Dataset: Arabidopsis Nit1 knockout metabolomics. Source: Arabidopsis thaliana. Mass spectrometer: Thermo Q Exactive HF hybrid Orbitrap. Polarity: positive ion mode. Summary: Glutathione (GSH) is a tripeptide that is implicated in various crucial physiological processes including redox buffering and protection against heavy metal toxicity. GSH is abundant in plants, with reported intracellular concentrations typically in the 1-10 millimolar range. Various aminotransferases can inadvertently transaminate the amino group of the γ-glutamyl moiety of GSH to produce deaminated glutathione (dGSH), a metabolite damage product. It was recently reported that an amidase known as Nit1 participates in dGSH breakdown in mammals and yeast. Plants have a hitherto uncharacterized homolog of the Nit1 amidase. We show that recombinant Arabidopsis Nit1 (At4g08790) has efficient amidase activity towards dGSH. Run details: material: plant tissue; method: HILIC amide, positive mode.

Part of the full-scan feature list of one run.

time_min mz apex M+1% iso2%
3.80 213.1487 4.7e6 - -
3.80 240.0869 4.1e6 - -
3.80 238.0858 4.1e6 - -
3.80 259.0152 4.1e6 - -
3.80 282.0974 3.2e6 14 -
3.80 264.1267 3.1e6 15 -
3.80 85.0649 2.5e6 - -
3.80 571.4724 2.4e6 - -
3.80 760.5127 2.3e6 - -
3.80 199.0966 1.9e6 - -
3.80 135.1169 1.8e6 - -
3.80 195.1229 1.8e6 - -
3.80 263.0951 1.8e6 - -
3.80 310.1499 1.2e6 16 -
3.80 300.1082 1.2e6 16 -
3.80 195.1380 1.2e6 - -
3.80 227.1279 1.1e6 - -
3.80 153.1275 1.1e6 - -
3.81 282.1549 4.8e6 12 -
3.81 124.0394 1.6e6 - -
3.81 432.2595 1.5e6 25 -
3.81 236.1130 1.3e6 - -
3.83 84.0445 1.9e6 - -
3.83 187.0538 1.8e6 - -
3.84 230.1025 3.9e6 11 -
3.84 61.0399 1.1e6 - -
3.87 146.0635 6.3e6 - -
3.87 299.1621 5.4e6 13 -
3.87 88.0758 3.8e6 - -
3.87 353.1922 3.1e6 - -
3.87 425.1576 2.6e6 - -
3.87 409.1836 2.0e6 20 -
3.87 84.0445 1.9e6 - -
3.87 174.1126 1.6e6 - -
3.87 361.1498 1.4e6 16 -
3.87 92.0370 1.1e6 - -
3.87 124.0394 6.0e6 7 -
3.89 103.0543 2.0e6 - -
3.90 100.0758 9.5e6 - -
3.90 143.0816 1.1e6 - -
3.94 381.0950 9.1e6 17 6
3.94 365.1210 5.6e6 17 3
3.94 103.0543 4.7e6 9 -
3.94 118.0652 2.5e6 - -
3.94 113.0598 1.1e6 - -
3.99 118.0652 2.5e6 - -
4.00 84.0445 1.6e6 - -
4.00 88.0758 3.7e6 - -
4.00 194.1542 1.5e6 - -
4.04 103.0543 2.2e6 - -
4.04 162.0550 3.5e6 - -
4.04 323.1637 2.5e6 16 2
4.07 163.0754 9.3e6 - -
4.10 135.1016 1.7e6 - -
4.13 118.0652 2.3e6 - -
4.17 225.0871 3.3e6 11 -
4.17 188.1283 2.8e6 - -
4.17 135.1016 2.4e6 8 -
4.17 130.1591 1.7e6 - -
4.17 503.3218 1.7e6 29 -
4.17 92.0370 1.2e6 - -
4.17 204.1419 1.2e6 - -
4.17 170.1177 5.8e6 - -
4.20 253.1284 2.8e6 - -
4.20 189.1275 2.0e6 15 -
4.20 299.1621 1.2e6 15 -
4.20 270.1549 2.4e6 9 -
4.20 73.0649 1.2e6 - -
4.23 88.0758 3.8e6 - -
4.23 103.0543 2.5e6 - -
4.25 118.0652 2.4e6 - -
4.25 270.1186 1.5e6 10 7
4.25 306.1186 1.3e6 - -
4.26 380.1919 5.5e6 17 2
4.26 127.0391 4.7e6 10 -
4.26 289.0557 4.6e6 - -
4.26 207.1382 3.6e6 14 -
4.26 280.1393 1.5e6 - -
4.26 385.1472 1.2e6 - -
4.26 323.2583 1.2e6 25 -
4.26 307.1293 1.2e6 23 -
4.27 151.0755 1.4e6 - -
4.27 241.1185 1.1e6 13 -
4.28 144.9823 5.8e6 - -
4.28 236.1130 2.6e6 - -
4.28 210.0611 3.4e6 8 -
4.30 115.0755 1.1e6 - -
4.30 381.0950 8.8e6 17 -
4.30 540.2444 8.3e6 31 6
4.30 365.1210 5.3e6 17 -
4.30 316.0666 4.1e6 13 -
4.30 219.1017 3.8e6 - -
4.30 243.1229 3.3e6 12 -
4.30 225.1123 2.9e6 13 -
4.30 104.1071 2.6e6 - -
4.30 261.1335 2.4e6 13 -
4.30 207.1017 1.8e6 15 -
4.30 298.0560 1.7e6 15 -
4.30 311.0740 1.5e6 13 -
4.30 191.1027 1.5e6 - -
4.30 147.0765 1.2e6 - -
4.30 116.0707 1.1e6 - -
4.30 179.1068 1.1e6 - -
4.32 103.0543 6.2e6 9 -
4.32 319.1291 2.0e6 - -
4.33 89.0598 1.1e6 - -
4.35 118.0652 2.4e6 - -
4.36 180.0868 4.5e6 - -
4.36 104.1071 3.0e6 - -
4.36 130.1591 2.4e6 - -
4.37 411.1056 9.3e6 19 7
4.37 268.1394 8.3e6 9 -
4.37 161.0598 6.8e6 12 -
4.37 404.2282 6.0e6 22 3
4.37 395.1316 5.6e6 21 3
4.37 211.0967 5.0e6 12 -
4.37 321.1448 4.2e6 18 -
4.37 404.1920 3.2e6 - -
4.37 291.1739 2.5e6 16 -
4.37 133.0649 2.3e6 11 -
4.37 291.2360 2.0e6 - -
4.37 566.1873 1.8e6 27 4
4.37 182.0814 1.5e6 - -
4.37 758.5695 1.5e6 43 15
4.37 89.0598 1.4e6 - -
4.37 409.1837 1.3e6 22 -
4.37 361.1960 1.2e6 15 -
4.37 756.5542 1.2e6 54 -
4.37 369.1911 1.1e6 19 -
4.38 103.0544 4.5e6 - -
4.41 538.2289 5.1e6 28 -
4.41 318.1550 2.3e6 16 -
4.44 144.9823 5.6e6 - -
4.44 104.1071 4.1e6 - -
4.45 503.1917 1.6e6 35 -
4.45 137.0590 1.6e6 - -
4.45 92.0370 1.2e6 - -
4.45 349.1398 1.2e6 23 -
4.46 146.0635 5.6e6 - -
4.46 230.1391 1.9e6 - -
4.46 111.0554 1.5e6 - -
4.46 227.0916 1.2e6 17 -
4.46 168.0657 1.2e6 - -
4.47 130.1592 2.8e6 - -
4.47 286.1288 1.4e6 16 -
4.48 144.0657 4.0e6 - -
4.48 257.1135 2.2e6 13 -
4.48 492.1506 1.7e6 26 -
4.49 74.0965 1.5e6 - -
4.52 144.0657 7.6e6 7 -
4.52 126.0551 3.0e6 6 -
4.52 74.0965 1.8e6 - -
4.53 348.2022 4.0e6 19 -
4.54 138.1279 3.0e6 9 -
4.54 361.1974 3.0e6 21 -
4.54 343.1757 3.0e6 19 -
4.54 218.1034 2.3e6 11 10
4.54 478.1240 1.8e6 20 12
4.54 186.1491 1.7e6 9 -
4.54 295.1214 1.2e6 - -
4.54 282.0976 1.2e6 17 -
4.57 308.1320 1.2e6 22 -
4.59 166.0725 1.6e6 7 -
4.61 296.1343 7.9e6 13 -
4.61 144.9823 5.1e6 - -
4.61 130.1592 3.4e6 9 -
4.61 280.1394 2.1e6 11 -
4.61 279.1078 2.0e6 12 -
4.61 117.0547 1.7e6 - -
4.62 150.0776 1.2e6 - -
4.64 284.1707 7.9e6 12 2
4.64 87.0806 2.8e6 5 -
4.64 118.0652 2.1e6 15 32
4.64 181.0530 1.4e6 - -
4.64 320.1705 1.4e6 14 -
4.64 294.1186 1.3e6 - -
4.64 378.1763 1.3e6 21 -
4.64 320.1344 1.1e6 - -
4.65 298.1499 7.8e6 11 2
4.65 404.1919 6.3e6 18 4
4.65 366.2126 3.9e6 15 -
4.65 210.0611 3.6e6 6 -
4.65 233.0593 3.1e6 13 -
4.65 162.0551 2.9e6 - -
4.65 99.0442 2.9e6 - -
4.65 145.0496 1.9e6 - -
4.65 305.1000 1.6e6 - -
4.65 85.0285 1.4e6 - -
4.65 503.3219 1.2e6 27 -
4.65 225.1123 1.1e6 - -
4.66 254.1236 9.1e6 9 -
4.66 289.1260 3.7e6 10 -
4.66 386.1086 2.2e6 21 -
4.66 278.1237 1.6e6 11 -
4.66 237.0972 1.3e6 - -
4.67 100.0758 9.5e6 6 -
4.68 99.0442 2.6e6 - -
4.69 259.0792 1.7e6 - -
4.69 275.0530 1.2e6 - -
4.70 295.0849 1.8e6 - -
